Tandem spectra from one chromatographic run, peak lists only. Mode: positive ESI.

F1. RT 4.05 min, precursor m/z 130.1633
130.1630=999
113.9671=28
107.9537=33
89.9425=43
88.1147=431
87.0066=181
84.0833=57
84.0469=31
78.0011=49
74.0986=77
74.0259=97
71.9316=25
67.0564=21
57.0719=79

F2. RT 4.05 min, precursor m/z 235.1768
175.1536=201
135.1210=241
133.1054=199
121.1049=309
119.0892=396
107.0889=491
105.0730=140
95.0884=206
93.0728=280
91.0569=135
86.0990=999
81.0723=209
79.0567=159
69.0721=142

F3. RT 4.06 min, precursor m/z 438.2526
438.2509=457
292.2105=306
275.1831=52
274.1987=56
204.1082=552
203.1241=49
147.0486=999
119.0530=205
91.0571=65
72.0830=241

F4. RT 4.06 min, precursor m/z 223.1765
223.1759=443
205.1645=103
163.1531=187
123.1206=241
121.1052=102
109.1045=306
107.0888=365
95.0884=999
95.0520=79
93.0727=152
81.0724=725
79.0566=70
67.0564=261
55.0561=79

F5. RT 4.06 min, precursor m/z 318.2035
205.1035=335
188.0762=326
159.0960=41
146.0645=140
86.0990=999
69.0720=124

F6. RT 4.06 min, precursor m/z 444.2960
313.1969=155
245.1935=68
231.1773=90
214.1252=362
200.1091=223
197.0981=80
186.1292=106
183.0818=58
169.1017=120
127.0901=65
89.0736=140
86.0989=173
72.0829=999
55.0561=76

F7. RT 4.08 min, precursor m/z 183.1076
165.0960=129
159.9745=177
141.9630=148
137.1001=204
131.9781=261
125.0639=76
123.0841=999
119.0893=130
113.9672=911
97.9718=172
95.0883=430
72.9393=217
67.0564=92
56.9442=260

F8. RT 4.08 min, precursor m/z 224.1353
224.1348=999
165.0596=365
121.0685=230
119.0528=77
113.9671=41
105.0478=42
95.0884=34
95.0521=66
93.0727=704
91.0570=196
81.0723=29
79.0566=285
60.0828=86
58.0671=159

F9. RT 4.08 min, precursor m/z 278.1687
243.1301=91
165.0959=112
143.0747=98
125.0639=211
123.0841=110
120.0846=102
115.0789=999
111.0474=96
101.0629=145
97.0678=973
79.0567=105
69.0720=159
57.0356=181
55.0562=105

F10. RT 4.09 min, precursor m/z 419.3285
339.2391=202
321.2271=58
314.0517=105
276.2042=124
275.2199=71
258.1931=61
149.0278=833
127.1519=109
121.0321=55
86.0989=86
85.1038=573
84.0834=88
71.0877=999
57.0719=470

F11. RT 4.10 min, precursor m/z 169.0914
169.0913=276
151.0800=110
127.0793=282
123.0842=549
111.0475=624
109.0682=999
99.0834=97
95.0885=66
85.0674=69
81.0724=548
79.0566=129
69.0357=185
67.0564=43

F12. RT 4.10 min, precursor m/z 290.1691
290.1677=175
273.1408=258
227.1345=343
185.1229=191
169.0911=999
167.1112=161
139.1161=188
127.0793=322
123.0844=190
121.1047=244
111.0474=300
109.0681=411
101.0629=334
81.0723=158

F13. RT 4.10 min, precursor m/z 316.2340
203.1453=56
185.1342=267
157.1384=410
132.1060=63
86.0990=999
69.0720=65

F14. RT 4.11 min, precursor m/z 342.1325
307.0942=872
227.1343=198
225.1190=999
209.1236=296
207.1080=231
191.1124=159
189.0967=228
161.1007=212
133.1052=146
111.0838=139
111.0476=117
109.0318=319
107.0525=110
93.0726=112

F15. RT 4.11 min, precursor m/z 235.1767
235.1762=203
191.1489=93
175.1534=189
135.1206=164
133.1051=165
121.1052=155
119.0891=246
107.0888=350
105.0732=123
95.0886=161
93.0726=212
86.0990=999
81.0722=92
79.0566=91

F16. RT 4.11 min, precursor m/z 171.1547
171.1543=967
148.9816=453
130.9707=184
125.1000=134
111.0838=294
107.9535=96
107.0889=72
93.0729=80
89.9426=223
89.0736=803
83.0879=337
72.0466=999
71.9315=82
55.0562=268

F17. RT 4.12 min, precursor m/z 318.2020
259.1499=67
205.1036=405
195.1079=84
188.0759=373
146.0645=184
123.0841=71
97.0678=67
86.0991=999
56.9394=54

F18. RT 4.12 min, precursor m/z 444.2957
313.1968=157
231.1765=85
214.1247=323
197.0980=64
186.1296=139
169.1025=85
127.0904=49
86.0991=75
72.0830=999
55.0561=71

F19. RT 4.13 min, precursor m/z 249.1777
213.1547=879
195.1440=999
177.1328=279
167.1481=321
159.1217=282
149.1371=342
107.0887=281
97.0678=386
95.0884=289
93.0728=436
83.0516=343
81.0723=749
71.0514=257
67.0564=458

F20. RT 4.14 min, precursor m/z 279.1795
279.1787=74
219.0637=46
149.0280=86
120.0845=999
103.0574=46
86.0990=276

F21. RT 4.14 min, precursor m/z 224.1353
224.1349=999
165.0598=354
121.0686=239
119.0532=80
113.9672=34
105.0479=45
95.0521=51
93.0728=677
91.0570=175
79.0566=213
60.0829=90
58.0672=129

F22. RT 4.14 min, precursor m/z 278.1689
243.1296=80
169.0912=86
165.0961=77
143.0747=94
125.0636=229
123.0842=98
115.0790=954
109.0682=126
101.0629=123
97.0678=999
79.0566=70
69.0721=182
57.0356=136
55.0562=101

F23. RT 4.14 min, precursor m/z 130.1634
130.1631=999
113.9672=33
89.9427=41
88.1148=486
87.0068=134
85.0675=27
84.0836=37
84.0468=41
78.0011=29
74.0986=102
74.0258=132
71.9316=22
57.0720=73

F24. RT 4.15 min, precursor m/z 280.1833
280.1801=180
220.0672=77
202.0564=94
201.0526=42
150.0311=78
149.0280=87
121.0880=932
120.0845=999
111.9909=47
87.1023=184
86.0991=366

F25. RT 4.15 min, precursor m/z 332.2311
259.1982=167
225.0818=46
203.1336=154
201.1295=418
173.1338=999
149.0642=89
139.1158=76
132.1061=47
128.1106=71
121.1049=45
87.0580=138
86.0991=872
69.0720=53
60.0464=191

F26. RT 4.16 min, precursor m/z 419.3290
339.2391=56
241.8540=41
149.0279=999
127.1518=95
86.0990=103
85.1038=470
71.0877=978
71.0643=45
57.0719=463

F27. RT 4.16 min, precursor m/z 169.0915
169.0916=191
151.0800=75
127.0795=146
123.0844=445
111.0475=356
109.0682=999
99.0834=53
81.0724=607
79.0568=118
69.0357=95

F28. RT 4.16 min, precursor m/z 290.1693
273.1409=293
255.1286=227
227.1349=437
185.1229=150
169.0911=999
167.1111=148
139.1160=260
127.0794=378
123.0843=295
121.1050=256
111.0475=215
109.0682=385
101.0629=311
81.0725=177

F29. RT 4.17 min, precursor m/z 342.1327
307.0939=893
229.1620=134
227.1347=272
225.1186=999
211.1500=128
209.1237=260
207.1079=258
191.1123=184
189.0970=239
183.1545=145
161.1009=231
133.1053=126
109.0318=335
70.0673=601

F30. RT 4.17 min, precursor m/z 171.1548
171.1545=999
153.0962=99
148.9816=277
130.9706=163
125.0999=412
111.0838=696
107.0889=125
93.0729=182
89.9426=183
89.0737=809
83.0880=438
72.0466=970
69.0720=167
55.0562=422

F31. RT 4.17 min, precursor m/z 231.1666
213.1550=754
195.1439=999
135.1212=281
123.0843=236
107.0888=394
97.0678=555
95.0884=395
93.0728=598
83.0517=357
81.0724=956
79.0567=464
71.0513=447
67.0564=548
55.0563=293

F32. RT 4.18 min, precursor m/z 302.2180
256.1245=78
171.1178=279
143.1223=703
132.1063=118
86.0990=999

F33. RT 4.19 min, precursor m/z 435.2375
435.2382=135
329.1909=112
320.1707=242
292.1744=244
214.1250=711
186.1293=999
169.1022=267
141.1064=344
127.0906=332
116.0741=762
107.0524=571
87.0579=250
72.0830=820
70.0674=318

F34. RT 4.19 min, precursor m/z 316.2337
185.1343=368
157.1383=448
132.1057=59
86.0990=999

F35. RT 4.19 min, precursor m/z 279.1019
279.1017=999
219.0638=342
204.0499=80
201.0525=257
173.0570=56
149.0279=595
124.0910=108
120.0846=272
116.0821=57
115.0790=191
108.0476=52
98.0712=72
97.0677=166
86.0990=250

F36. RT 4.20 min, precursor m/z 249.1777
213.1549=722
195.1440=999
177.1330=256
167.1479=294
149.1368=280
107.0889=313
97.0679=340
95.0884=352
93.0727=439
83.0517=380
81.0723=628
79.0568=236
71.0513=247
67.0563=325

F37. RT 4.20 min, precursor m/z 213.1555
213.1540=893
195.1440=476
149.1010=329
121.1050=295
109.0681=999
107.0889=789
97.0677=648
93.0728=689
83.0516=305
81.0724=594
79.0566=298
71.0513=461
67.0563=554
55.0562=421

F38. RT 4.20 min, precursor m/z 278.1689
243.1291=119
169.0908=65
165.0959=62
143.0747=94
125.0636=252
123.0844=132
115.0789=913
111.0474=62
101.0629=137
97.0678=999
79.0566=96
69.0720=159
57.0355=143
55.0562=147

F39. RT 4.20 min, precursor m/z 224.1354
224.1347=999
165.0596=424
155.9789=27
121.0684=214
119.0533=72
113.9670=33
105.0479=34
95.0519=51
93.0727=663
91.0570=175
79.0566=243
60.0829=84
58.0671=124

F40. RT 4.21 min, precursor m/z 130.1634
130.1631=999
113.9677=22
107.9535=42
89.9428=32
88.1148=527
87.0067=114
85.0672=32
84.0833=49
84.0470=32
78.0011=43
74.0988=86
74.0258=93
71.9315=40
57.0719=80

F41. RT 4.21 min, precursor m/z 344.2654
213.1661=288
199.1868=42
185.1705=430
86.0990=999
72.0830=488
69.0721=46

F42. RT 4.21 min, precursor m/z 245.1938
245.1937=127
227.1352=65
146.1221=434
139.1159=43
121.1049=128
107.0885=42
93.0728=58
86.0991=443
81.0723=65
79.0566=57
72.0830=999
69.0721=59
67.0565=52
55.0561=105

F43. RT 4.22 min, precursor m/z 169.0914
169.0913=104
151.0802=48
127.0790=104
123.0842=400
111.0475=326
109.0682=999
81.0724=622
79.0566=130
69.0356=65

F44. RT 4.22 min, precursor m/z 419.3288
259.2665=48
219.8677=43
167.0387=42
149.0281=936
127.1518=53
100.0056=44
87.9163=44
85.1038=553
71.0878=999
70.0674=112
57.0719=592
54.9346=41

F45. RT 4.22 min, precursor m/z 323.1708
213.1559=58
195.1442=86
182.0868=867
164.0756=999
136.0800=547
124.0797=335
81.0724=71
79.0566=54
67.0564=41

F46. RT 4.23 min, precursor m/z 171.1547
171.1543=999
153.0953=163
148.9816=384
130.9706=160
125.1000=442
111.0839=716
107.0890=177
93.0728=213
89.9426=155
89.0736=805
83.0880=496
72.0466=977
69.0719=150
55.0562=431

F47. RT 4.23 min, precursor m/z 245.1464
245.1458=403
227.1345=87
163.1166=115
146.1221=388
145.1059=71
139.1159=115
121.1051=376
93.0730=126
86.0990=362
81.0724=113
79.0567=140
72.0830=999
69.0721=72
55.0562=93

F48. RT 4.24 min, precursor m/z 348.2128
331.1288=234
313.1161=284
242.1307=181
169.0910=999
166.0774=168
165.0595=111
149.0644=928
127.0791=134
123.0843=284
123.0479=268
111.0475=179
109.0681=825
101.0633=169
81.0724=341

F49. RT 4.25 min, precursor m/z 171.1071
153.0959=135
148.9815=156
130.9701=91
125.1000=685
111.0839=999
111.0473=73
107.0887=244
93.0728=280
89.9427=150
89.0737=991
83.0880=603
72.0466=970
69.0721=237
55.0562=578

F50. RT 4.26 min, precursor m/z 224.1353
224.1349=999
200.9788=30
165.0598=352
121.0687=209
119.0527=70
113.9673=44
105.0477=32
103.0573=32
95.0519=44
93.0728=668
91.0570=159
79.0567=205
60.0828=58
58.0671=117

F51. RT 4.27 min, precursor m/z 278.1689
189.1181=518
171.1065=123
125.0997=217
125.0636=310
123.0842=156
115.0790=978
101.0628=133
97.1041=232
97.0678=999
83.0882=147
79.0566=145
69.0721=219
57.0355=142
55.0562=194

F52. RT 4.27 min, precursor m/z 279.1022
279.1015=999
219.0636=343
206.1240=132
201.0527=257
189.1176=72
149.0279=759
124.0904=66
123.1204=138
120.0845=100
115.0788=114
98.0711=59
97.0679=118
86.0991=57
81.0724=73

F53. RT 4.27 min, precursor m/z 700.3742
621.3286=51
459.9220=53
357.2236=610
230.1195=92
226.1251=145
225.0800=44
155.0861=313
143.8289=45
132.1060=52
127.0908=131
113.0180=42
86.0990=441
70.0674=999
65.9173=40

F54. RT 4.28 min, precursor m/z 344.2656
231.1776=42
213.1663=355
185.1706=470
86.0990=999
72.0830=565
69.0721=43

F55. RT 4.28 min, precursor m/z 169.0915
169.0920=94
127.0793=60
123.0842=390
111.0475=223
109.0682=999
81.0724=567
79.0565=114
69.0356=42
67.0564=45

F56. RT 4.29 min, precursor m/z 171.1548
171.1544=943
153.0957=166
148.9817=344
130.9703=156
125.1001=648
111.0839=902
107.0890=280
93.0727=311
89.9427=151
89.0737=905
83.0880=488
72.0466=999
69.0722=213
55.0562=584

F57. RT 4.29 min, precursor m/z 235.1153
235.1148=999
217.1038=554
191.0873=623
189.1081=129
173.0762=125
161.1122=102
147.0962=313
145.0803=86
118.0688=71
86.0990=161

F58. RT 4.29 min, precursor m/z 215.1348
215.1344=999
179.1124=97
161.1007=192
151.1164=454
133.1052=871
123.0842=116
109.1046=374
107.0886=128
105.0731=244
95.0884=165
93.0727=99
91.0571=292
81.0723=155
67.0563=187

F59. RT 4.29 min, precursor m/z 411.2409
305.1952=72
274.1518=216
180.1073=999
168.1070=85
162.0961=46
138.0956=305
120.0843=47
108.0840=78
107.0524=197

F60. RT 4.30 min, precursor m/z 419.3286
204.9029=41
149.0280=839
107.0527=46
85.1038=484
71.0877=999
57.0719=462

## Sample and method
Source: Mus musculus
Mass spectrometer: Q Exactive
Study: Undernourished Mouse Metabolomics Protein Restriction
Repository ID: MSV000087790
